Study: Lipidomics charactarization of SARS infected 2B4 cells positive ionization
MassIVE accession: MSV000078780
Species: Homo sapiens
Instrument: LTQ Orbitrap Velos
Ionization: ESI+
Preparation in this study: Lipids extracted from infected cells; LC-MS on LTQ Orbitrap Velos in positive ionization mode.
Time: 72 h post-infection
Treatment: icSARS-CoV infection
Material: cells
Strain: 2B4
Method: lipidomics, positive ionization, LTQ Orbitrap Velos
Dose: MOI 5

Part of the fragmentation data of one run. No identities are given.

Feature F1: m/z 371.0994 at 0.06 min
355.0691[38]; 299.0604[5]; 285.0089[100]; 268.9769[6]; 266.9978[6]; 91.0573[14]

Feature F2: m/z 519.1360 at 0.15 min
510.8249[11]; 507.5882[60]; 503.1233[59]; 502.0268[47]; 500.9578[100]; 495.9512[15]; 484.2198[12]; 477.8483[85]; 475.2606[12]; 460.2461[12]; 459.2135[33]; 457.1840[13]; 456.0611[12]; 443.0961[15]; 433.7730[13]; 422.9778[12]; 404.9546[26]; 281.0550[32]

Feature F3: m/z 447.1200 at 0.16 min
361.0248[100]; 360.0270[13]; 359.0281[17]; 343.0145[40]; 342.0197[7]; 341.0122[9]; 261.0730[35]; 258.9356[5]; 241.1040[9]; 234.9596[8]; 216.9496[12]; 187.0949[6]; 167.0550[11]; 158.9639[11]; 151.0414[12]; 149.0447[39]; 149.0228[13]; 91.0571[7]

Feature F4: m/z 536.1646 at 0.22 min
415.0354[34]; 359.0277[16]; 344.9758[27]; 341.0166[7]; 299.0610[100]; 281.0505[59]; 239.0943[5]; 223.0632[9]; 221.0841[10]; 167.0551[14]; 149.0446[41]

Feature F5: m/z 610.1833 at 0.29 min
418.9928[8]; 415.0345[8]; 400.9829[10]; 355.0690[100]; 344.9745[5]; 299.0607[19]; 285.0088[37]; 281.0505[12]; 239.0944[15]; 221.0839[24]; 167.0549[5]; 149.0444[12]; 91.0572[4]

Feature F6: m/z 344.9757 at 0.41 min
328.9458[5]; 328.0749[11]; 327.1303[100]; 326.1455[21]; 317.1119[6]; 309.1605[8]; 301.1529[5]; 299.1403[7]; 285.0709[4]; 283.1801[4]; 231.1809[4]; 227.1585[6]; 217.0807[5]; 213.1368[9]

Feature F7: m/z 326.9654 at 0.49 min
310.1211[10]; 309.1487[100]; 308.1786[92]; 291.1314[9]; 283.0716[9]; 281.2366[7]; 280.1940[10]; 269.1780[11]; 267.1432[8]; 253.1565[6]; 252.0714[11]; 251.0367[69]; 239.1030[6]; 233.2084[6]; 221.1300[9]; 177.0255[12]; 174.9734[5]; 133.0190[16]

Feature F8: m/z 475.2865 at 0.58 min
466.8459[8]; 466.1240[18]; 463.5317[18]; 458.2065[29]; 457.2413[100]; 447.2151[8]; 444.2542[4]; 440.1884[5]; 439.2052[16]; 433.1957[4]; 431.2122[13]; 429.2319[7]; 419.1824[99]; 416.2194[57]; 415.1889[15]; 363.1109[11]

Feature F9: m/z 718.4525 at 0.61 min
710.0330[18]; 709.0575[11]; 705.9587[10]; 701.2656[100]; 700.3455[94]; 699.0100[9]; 697.2030[10]; 683.4181[23]; 682.4053[14]; 674.3521[12]; 665.3856[7]; 658.2964[9]; 657.2155[9]; 631.5333[7]; 577.5628[10]; 533.4734[11]; 309.2711[15]; 184.0032[14]

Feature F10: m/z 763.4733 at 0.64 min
763.4736[48]; 754.1271[6]; 752.1114[14]; 746.3992[25]; 745.5187[100]; 744.5185[7]; 743.2070[9]; 735.4592[11]; 733.4218[7]; 728.6120[6]; 727.3295[8]; 719.4216[14]; 717.5687[8]; 704.6122[9]; 703.5540[12]; 665.4977[8]; 578.5500[50]; 577.5406[10]

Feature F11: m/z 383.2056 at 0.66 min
366.1170[23]; 365.1589[100]; 364.3162[10]; 355.2619[9]; 348.1685[5]; 347.1970[8]; 341.1907[5]; 340.2462[5]; 339.1337[12]; 337.1183[8]; 327.0060[9]; 323.1422[17]; 321.1288[6]; 295.1505[5]; 269.0616[7]; 267.1440[5]; 263.0202[5]; 155.0905[5]

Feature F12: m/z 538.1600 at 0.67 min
522.9160[14]; 521.9178[24]; 460.9497[16]; 417.0328[59]; 361.0251[17]; 346.9729[27]; 344.9730[13]; 301.0582[100]; 300.0616[40]; 299.0609[81]; 283.0478[55]; 282.0508[23]; 281.0507[49]; 223.0646[10]; 221.0844[11]; 167.0551[26]; 151.0411[18]; 149.0445[71]

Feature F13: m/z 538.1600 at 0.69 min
529.5363[7]; 521.1479[100]; 520.2659[29]; 519.3340[11]; 505.0755[31]; 283.0123[9]; 282.0051[4]; 281.0015[6]

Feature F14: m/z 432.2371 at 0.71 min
432.2429[5]; 414.0799[49]; 362.0256[9]; 210.9497[18]; 208.9526[16]; 133.0854[9]; 98.9841[100]

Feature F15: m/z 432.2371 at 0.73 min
423.9332[5]; 423.1348[6]; 415.2076[96]; 414.1304[100]; 413.4430[6]; 397.1764[4]; 343.9686[20]; 342.9758[9]; 342.0654[5]; 322.8803[51]; 321.9650[15]; 320.8894[81]; 319.9253[8]; 318.9073[13]; 210.9144[10]; 208.9589[8]

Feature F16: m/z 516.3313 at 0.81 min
507.9502[16]; 507.0789[23]; 500.2047[9]; 499.2223[99]; 498.1711[100]; 488.2371[10]; 486.3654[11]; 481.0203[35]; 474.1224[6]; 473.3456[11]; 472.3499[14]; 460.3495[17]; 459.2077[8]; 456.4142[6]; 455.4001[7]; 421.1306[7]; 415.2745[12]; 401.3061[7]

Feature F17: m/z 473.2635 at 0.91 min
467.0139[10]; 464.8316[15]; 464.0318[22]; 456.2394[43]; 455.2121[100]; 438.1418[9]; 437.0392[28]; 431.1127[12]; 429.1415[24]; 427.3127[9]; 417.2576[16]; 416.2263[14]; 413.1204[22]; 408.7867[6]; 375.2816[9]; 374.2823[7]; 341.2463[9]; 301.1895[6]

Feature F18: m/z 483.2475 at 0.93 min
474.5623[8]; 473.7619[5]; 466.8883[5]; 466.1404[21]; 465.1273[83]; 447.1620[10]; 439.1830[10]; 437.2418[6]; 423.3418[7]; 415.1731[100]; 295.1945[4]; 227.0661[22]; 170.9667[6]

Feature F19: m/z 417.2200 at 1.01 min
408.3451[9]; 401.0767[20]; 400.1638[31]; 399.1737[100]; 389.2660[8]; 387.3165[6]; 382.1302[7]; 381.3052[13]; 375.2338[7]; 373.1737[11]; 371.2816[7]; 357.1502[7]; 297.0771[23]; 296.1394[12]; 279.1642[10]; 121.0286[21]; 120.0252[41]; 119.0572[55]

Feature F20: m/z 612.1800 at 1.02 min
420.9973[12]; 417.0298[10]; 402.9814[12]; 357.0659[100]; 356.0694[38]; 355.0690[63]; 301.0578[17]; 299.0610[22]; 287.0062[25]; 286.0094[18]; 285.0088[31]; 281.0488[9]; 241.0913[8]; 239.0939[14]; 223.0793[14]; 221.0840[35]; 167.0543[7]; 149.0445[18]

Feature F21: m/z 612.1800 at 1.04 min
603.3724[4]; 600.8431[46]; 595.3822[26]; 594.4297[29]; 593.5799[6]; 586.1607[5]; 579.1678[7]; 373.1043[8]; 371.1806[8]; 357.0344[100]; 356.0258[38]; 355.0362[58]; 283.1005[5]; 281.0603[5]; 221.1721[5]

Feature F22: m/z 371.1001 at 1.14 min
355.0689[42]; 299.0609[6]; 285.0088[100]; 268.9781[6]; 268.2630[8]; 133.0854[5]; 91.0572[15]

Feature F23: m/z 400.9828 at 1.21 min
392.7879[20]; 392.0163[17]; 385.9601[22]; 384.1238[21]; 383.1933[100]; 382.4180[16]; 369.4486[8]; 365.2852[24]; 357.2215[8]; 341.1253[7]; 327.1066[7]; 311.2256[12]; 301.1733[22]; 300.1558[31]; 299.1849[15]; 283.2577[9]; 255.2470[8]; 201.0257[10]

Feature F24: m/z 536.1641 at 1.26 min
520.9174[6]; 415.0351[35]; 359.0275[15]; 344.9755[25]; 341.0169[7]; 299.0610[100]; 281.0504[62]; 239.0944[5]; 223.0630[9]; 221.0838[10]; 167.0549[14]; 149.0445[42]

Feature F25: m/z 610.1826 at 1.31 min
418.9941[8]; 415.0351[9]; 400.9838[10]; 355.0690[100]; 344.9752[7]; 299.0607[20]; 285.0087[36]; 281.0502[14]; 239.0941[14]; 221.0837[28]; 167.0551[4]; 149.0445[14]; 91.0572[4]

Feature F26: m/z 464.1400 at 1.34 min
446.0085[30]; 404.9388[100]; 325.8507[20]; 321.8929[18]; 282.1654[16]; 204.9980[18]; 167.1360[17]; 143.8368[20]; 139.9998[17]; 124.0570[24]; 123.0550[28]; 104.0443[20]

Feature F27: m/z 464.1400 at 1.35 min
455.7461[12]; 455.0358[14]; 452.9554[9]; 447.0878[99]; 446.0937[100]; 429.3511[10]; 428.3852[9]; 420.2852[5]; 419.2591[5]; 406.3558[5]; 404.0862[10]; 401.2157[4]; 339.2924[6]; 310.3073[5]; 269.2408[4]; 197.0889[8]

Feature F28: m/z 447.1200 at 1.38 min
431.0689[100]; 430.1811[11]; 429.0322[23]; 416.1989[8]; 343.0763[7]

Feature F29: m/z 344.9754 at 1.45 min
328.9278[17]; 328.1371[11]; 327.1279[100]; 326.1939[13]; 313.3337[5]

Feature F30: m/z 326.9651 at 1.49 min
326.9620[100]; 308.0620[4]; 285.0075[3]; 233.0364[5]; 174.9918[16]; 153.0695[3]; 98.9840[66]

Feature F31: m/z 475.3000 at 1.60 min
466.3836[5]; 457.2078[16]; 419.1942[100]; 416.2000[33]; 415.1536[9]; 363.1562[11]

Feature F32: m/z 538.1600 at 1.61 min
522.9152[26]; 521.9177[36]; 460.9496[20]; 417.0335[62]; 361.0249[19]; 346.9731[36]; 345.9770[11]; 344.9771[10]; 301.0582[100]; 300.0615[34]; 299.0608[80]; 283.0473[60]; 282.0508[22]; 281.0507[51]; 221.0843[12]; 167.0551[27]; 151.0412[17]; 149.0445[58]

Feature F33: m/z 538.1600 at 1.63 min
521.9523[5]; 521.1313[100]; 520.1568[19]; 519.3734[6]; 505.0946[33]; 283.0607[8]; 282.0707[5]; 280.9946[6]

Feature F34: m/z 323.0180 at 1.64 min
323.0176[100]; 305.0266[8]; 304.0232[20]; 296.0253[2]; 295.0228[14]; 252.0363[1]; 251.0332[13]; 250.0499[1]; 223.0381[4]; 175.0020[1]; 98.9842[1]

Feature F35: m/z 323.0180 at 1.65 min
306.0465[29]; 305.1441[100]; 304.1526[13]; 295.0298[8]; 288.0296[5]; 287.0696[7]; 282.0190[4]; 281.0477[5]; 279.2678[7]; 278.3082[4]; 267.1020[9]; 263.1435[6]; 213.1083[5]; 211.0142[4]; 175.2094[4]

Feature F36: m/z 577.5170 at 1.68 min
569.4016[14]; 568.7001[52]; 565.9670[50]; 561.1982[69]; 560.2544[81]; 559.2927[100]; 552.7762[13]; 547.4614[13]; 542.1863[22]; 534.2380[18]; 533.0070[26]; 479.4538[33]; 469.0981[18]; 410.9060[16]; 341.3208[20]; 321.3130[14]; 265.3242[42]; 239.2340[15]

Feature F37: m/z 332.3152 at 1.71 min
323.2281[11]; 315.1173[33]; 314.1772[100]; 290.2979[33]; 288.1662[10]; 287.1819[8]; 286.0817[7]; 272.1711[6]; 270.3057[8]; 257.1255[6]; 256.0746[11]; 255.0157[18]; 254.0407[12]; 252.9716[11]; 242.1939[11]; 227.2227[8]; 122.0494[14]; 108.0999[15]

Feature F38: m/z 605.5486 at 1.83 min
605.5402[100]; 596.8304[5]; 589.1305[5]; 588.2042[29]; 587.2367[24]; 574.5937[5]; 570.4641[6]; 562.2974[5]; 561.4379[9]; 549.7040[6]; 507.3992[14]; 491.2051[4]; 341.2623[5]; 321.2066[7]; 267.1968[12]; 266.2537[6]; 265.1605[35]; 247.2113[8]

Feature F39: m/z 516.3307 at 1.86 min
507.5936[15]; 506.5171[9]; 499.9873[16]; 499.2530[100]; 498.1986[88]; 493.8818[11]; 489.3232[9]; 486.5424[16]; 481.0776[36]; 473.2944[11]; 472.2371[19]; 460.2410[28]; 456.1948[10]; 454.1239[11]; 425.3286[8]; 415.1935[11]; 382.1978[9]; 373.1237[20]

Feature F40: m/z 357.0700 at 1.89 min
357.0652[79]; 287.0060[100]; 286.0085[13]; 285.0093[30]; 270.9756[6]; 108.0441[21]; 91.0573[18]

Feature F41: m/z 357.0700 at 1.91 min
348.0927[13]; 341.0432[10]; 340.0012[25]; 339.1855[100]; 338.2607[12]; 321.2504[9]; 313.2017[9]; 311.1388[7]; 300.1931[6]; 297.2863[18]; 285.1805[8]; 283.2316[13]; 273.2153[8]; 268.9394[43]; 267.1781[14]; 265.2415[6]; 257.1921[8]; 245.1560[9]

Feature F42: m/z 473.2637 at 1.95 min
464.3332[25]; 456.3003[26]; 455.2528[100]; 451.7371[17]; 450.8364[9]; 437.0772[10]; 431.0500[40]; 429.2870[18]; 417.3285[29]; 416.3236[18]; 413.8665[6]; 413.1005[34]; 411.0356[14]; 397.3271[10]; 383.3958[6]; 361.1834[8]; 339.1601[6]; 294.8828[8]

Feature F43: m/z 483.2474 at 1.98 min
474.9363[4]; 474.1528[13]; 466.1493[24]; 465.1201[85]; 452.4431[4]; 448.1707[5]; 447.0787[7]; 439.2076[11]; 437.1876[4]; 423.2711[5]; 415.3027[100]; 281.1612[7]; 227.1477[10]; 198.9876[9]

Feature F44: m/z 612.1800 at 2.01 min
417.0298[8]; 402.9827[7]; 357.0664[100]; 356.0689[32]; 355.0695[69]; 301.0596[14]; 299.0630[12]; 287.0049[26]; 286.0110[17]; 285.0087[33]; 281.0487[12]; 241.0903[9]; 239.0945[12]; 223.0813[9]; 222.0842[9]; 221.0840[26]; 167.0552[8]; 149.0449[19]

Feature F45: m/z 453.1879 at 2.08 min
445.3707[5]; 444.7201[6]; 444.0149[14]; 436.1693[33]; 435.2486[100]; 434.1756[8]; 418.3437[4]; 411.3345[9]; 409.9370[8]; 409.1464[11]; 393.2235[9]; 367.2163[8]; 355.3642[8]; 352.1382[5]; 341.3107[11]; 325.2516[6]; 210.1048[6]

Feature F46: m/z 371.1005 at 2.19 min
371.1052[7]; 355.0693[38]; 299.0617[6]; 285.0088[100]; 268.9773[8]; 268.2608[6]; 149.0434[4]; 129.0547[7]; 111.0438[5]; 91.0573[14]

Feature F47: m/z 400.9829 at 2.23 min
392.7650[10]; 386.0205[32]; 384.2258[19]; 383.2653[100]; 370.3099[9]; 365.1874[10]; 357.2841[10]; 343.4223[7]; 341.1501[15]; 312.2775[8]; 311.2899[10]; 303.1705[8]; 301.1074[17]; 300.1197[43]; 299.2061[17]; 283.2190[11]; 201.0768[9]; 199.1062[8]

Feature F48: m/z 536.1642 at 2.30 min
520.9167[11]; 415.0352[33]; 359.0275[14]; 344.9754[27]; 341.0163[8]; 299.0609[100]; 281.0504[65]; 239.0942[5]; 223.0630[8]; 221.0838[10]; 167.0549[14]; 149.0445[44]

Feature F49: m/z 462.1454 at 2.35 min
453.3277[16]; 445.1556[100]; 444.2821[38]; 427.0741[4]; 426.1533[5]; 418.1797[4]; 417.3002[6]

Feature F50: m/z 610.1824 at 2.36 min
418.9935[8]; 415.0333[7]; 400.9828[11]; 355.0686[100]; 344.9748[7]; 299.0608[23]; 285.0085[37]; 281.0499[13]; 239.0942[16]; 221.0837[22]; 167.0549[5]; 149.0443[14]

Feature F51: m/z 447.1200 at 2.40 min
431.0437[100]; 430.0815[10]; 429.1185[16]; 416.2293[10]; 403.2362[4]; 342.9832[5]

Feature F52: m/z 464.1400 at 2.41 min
414.9378[23]; 411.2988[26]; 404.9398[100]; 383.2353[31]; 367.1022[22]; 348.8988[22]; 348.3117[19]; 292.2943[23]; 280.9224[20]; 228.8414[18]; 227.7614[21]; 206.9778[20]; 202.1992[19]; 160.9468[19]; 149.0970[18]; 136.9203[23]

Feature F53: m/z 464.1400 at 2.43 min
447.1888[100]; 446.2246[77]; 445.3202[10]; 442.0833[12]; 436.1950[10]; 429.3124[6]; 428.2671[5]; 422.3212[7]; 420.2226[12]; 419.2137[5]; 415.7443[6]; 404.1901[10]; 374.7224[7]; 363.1329[4]; 360.2965[4]; 197.0408[5]; 140.0110[4]

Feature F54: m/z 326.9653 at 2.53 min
326.9620[100]; 311.9393[3]; 308.0621[3]; 285.0091[4]; 233.0360[5]; 174.9919[14]; 98.9840[60]

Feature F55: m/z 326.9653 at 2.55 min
309.1447[22]; 308.1714[6]; 250.9621[100]; 174.9482[11]; 133.0713[6]

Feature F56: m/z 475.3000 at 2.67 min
458.1690[10]; 457.2806[16]; 431.1737[5]; 419.2029[100]; 416.1744[29]; 415.2971[6]; 363.2535[13]

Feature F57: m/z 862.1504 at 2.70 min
853.1727[12]; 847.8857[10]; 845.1424[100]; 844.4815[18]; 843.6738[12]; 840.0853[8]; 827.7902[5]; 827.1637[67]; 826.4958[6]; 818.5833[8]; 809.2112[12]; 802.7014[4]; 775.7733[4]; 774.2468[7]; 772.5163[4]; 677.6174[12]; 525.3161[4]; 387.2686[4]

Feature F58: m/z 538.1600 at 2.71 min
522.9159[33]; 521.9167[48]; 520.0831[44]; 510.0984[37]; 509.0964[68]; 503.0559[27]; 502.0553[61]; 492.0908[38]; 491.0861[75]; 460.9506[37]; 417.0332[52]; 346.9728[42]; 301.0582[100]; 300.0607[45]; 299.0609[91]; 283.0473[61]; 281.0500[54]; 149.0444[81]

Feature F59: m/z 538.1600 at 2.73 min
521.1405[100]; 520.1519[36]; 519.2324[9]; 505.1154[28]; 283.0104[9]; 282.0239[4]; 281.0078[6]

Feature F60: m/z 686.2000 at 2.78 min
676.4722[10]; 674.3569[34]; 669.1840[55]; 668.2715[40]; 653.2523[8]; 642.3734[13]; 630.4475[7]; 588.4813[19]; 505.5521[8]; 431.0658[100]; 430.0868[49]; 429.1366[41]; 359.0356[7]; 357.1129[14]; 356.1853[13]; 355.1632[16]; 343.0246[17]; 341.2180[10]
